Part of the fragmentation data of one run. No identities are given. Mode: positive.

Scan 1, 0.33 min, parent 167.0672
strong (>30%): 81.006 122.040
medium (5-30%): 84.922 123.047 139.068 167.066
weak (<5%): 82.011 102.938 110.038 136.999

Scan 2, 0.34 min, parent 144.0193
strong (>30%): 111.988 112.997
medium (5-30%): 114.000 114.993 126.006 144.019
weak (<5%): 84.973 98.992

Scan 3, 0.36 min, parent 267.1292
strong (>30%): 81.007 122.040 123.047 124.055
medium (5-30%): 139.069 144.019 167.066 209.119 237.116 239.131 267.130
weak (<5%): 101.025 110.038 137.052 138.061 150.040 174.076 192.090 221.119

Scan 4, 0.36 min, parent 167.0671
strong (>30%): 81.007 122.040
medium (5-30%): 82.011 84.921 123.047 139.069 167.067

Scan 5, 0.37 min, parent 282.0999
strong (>30%): 110.038 123.048 124.055
medium (5-30%): 122.040 137.053 144.020 204.092 221.120 253.094
weak (<5%): 81.006 125.058 249.116 254.098

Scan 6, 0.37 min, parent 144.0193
strong (>30%): 111.988 112.996 144.019
medium (5-30%): 114.001 126.006
weak (<5%): 70.955 84.972 98.991

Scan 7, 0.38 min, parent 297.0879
strong (>30%): 122.040
medium (5-30%): 81.006 110.039 123.046 163.073 188.094 297.086
weak (<5%): 84.043 147.060 154.014 191.070 192.038 205.126

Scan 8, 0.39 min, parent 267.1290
strong (>30%): 81.006 122.040 123.047 209.118
medium (5-30%): 82.012 110.037 124.055 137.052 139.069 150.039 167.068 192.090 221.120 237.116 239.131 267.129
weak (<5%): 83.010 128.040 138.061 210.121 240.135 249.117

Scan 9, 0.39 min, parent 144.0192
strong (>30%): 111.989 112.996
medium (5-30%): 114.000 126.006 144.019
weak (<5%): 70.953 98.992 114.993

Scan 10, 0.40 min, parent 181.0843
strong (>30%): 81.007 122.041 139.068
medium (5-30%): 97.935 113.933 121.042 123.047 124.048 131.944 140.072 149.036 181.084

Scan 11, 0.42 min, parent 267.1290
strong (>30%): 81.006 122.040 123.047 124.055 209.119
medium (5-30%): 110.038 139.069 167.067 237.116 239.131 267.129
weak (<5%): 82.012 100.041 137.052 138.062 150.039 192.090 210.123 221.119 240.133 249.115

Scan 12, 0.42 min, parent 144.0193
strong (>30%): 111.988 112.996
medium (5-30%): 114.001 126.006 144.020
weak (<5%): 70.953 80.011 98.990

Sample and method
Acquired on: impact HD
Study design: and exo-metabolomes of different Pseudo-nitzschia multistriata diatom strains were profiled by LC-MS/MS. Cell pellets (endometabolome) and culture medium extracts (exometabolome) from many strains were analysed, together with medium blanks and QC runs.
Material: culture supernatant (exometabolome)
Extract: methanol; C18 solid phase extraction
Run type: medium control
Project: Pseudo-nitzschia multistriata
Accession: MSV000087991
